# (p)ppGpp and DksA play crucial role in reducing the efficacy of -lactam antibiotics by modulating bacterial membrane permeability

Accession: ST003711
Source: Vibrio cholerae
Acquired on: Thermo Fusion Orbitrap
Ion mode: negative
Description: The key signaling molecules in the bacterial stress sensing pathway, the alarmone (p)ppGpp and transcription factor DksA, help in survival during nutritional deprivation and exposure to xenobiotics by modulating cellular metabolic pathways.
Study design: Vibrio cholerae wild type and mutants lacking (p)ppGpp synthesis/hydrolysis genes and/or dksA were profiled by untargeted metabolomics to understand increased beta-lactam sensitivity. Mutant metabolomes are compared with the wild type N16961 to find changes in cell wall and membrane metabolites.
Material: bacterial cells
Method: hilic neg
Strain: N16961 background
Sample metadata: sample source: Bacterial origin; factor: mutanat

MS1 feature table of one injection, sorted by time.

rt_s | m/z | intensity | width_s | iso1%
965 | 420.2507 | 5.0e3 | 89 | -
965 | 267.1968 | 4.8e3 | 131 | -
970 | 312.9269 | 5.8e3 | 281 | -
972 | 312.9326 | 6.9e3 | 99 | -
972 | 173.1182 | 6.0e3 | 355 | -
972 | 163.0763 | 4.7e3 | 46 | -
974 | 406.9495 | 4.8e3 | 33 | -
977 | 98.0246 | 2.8e4 | 103 | -
977 | 202.9874 | 1.4e4 | 398 | -
979 | 157.9941 | 5.4e4 | 146 | -
979 | 324.9821 | 5.1e3 | 170 | -
979 | 390.2946 | 4.8e3 | 107 | -
983 | 215.0099 | 7.4e3 | 54 | -
983 | 194.9556 | 6.4e3 | 175 | -
983 | 494.9578 | 5.4e3 | 184 | -
983 | 338.7756 | 5.0e3 | 64 | -
984 | 115.0399 | 3.9e4 | 46 | -
986 | 272.9697 | 5.2e3 | 186 | -
986 | 336.8880 | 5.0e3 | 67 | -
988 | 202.0289 | 5.7e3 | 320 | -
988 | 296.9189 | 4.9e3 | 209 | -
990 | 117.0555 | 9.6e3 | 163 | -
991 | 98.9667 | 5.2e4 | 35 | -
991 | 88.0038 | 7.0e3 | 35 | -
991 | 94.0296 | 5.1e3 | 23 | -
995 | 388.9129 | 6.4e3 | 384 | -
995 | 136.9225 | 5.0e3 | 165 | -
997 | 118.9694 | 2.1e4 | 338 | -
999 | 270.2158 | 5.6e3 | 132 | -
999 | 133.9496 | 4.7e3 | 28 | -
1004 | 410.8263 | 4.9e3 | 18 | -
1007 | 129.0556 | 3.8e4 | 30 | 11
1007 | 173.0818 | 5.3e3 | 153 | -
1007 | 524.7719 | 5.1e3 | 49 | -
1007 | 240.7982 | 4.9e3 | 62 | -
1009 | 176.9810 | 6.8e3 | 185 | -
1009 | 530.7925 | 5.7e3 | 37 | -
1011 | 75.0086 | 4.7e4 | 106 | -
1011 | 534.8481 | 5.1e3 | 49 | -
1013 | 116.9723 | 5.5e4 | 50 | -
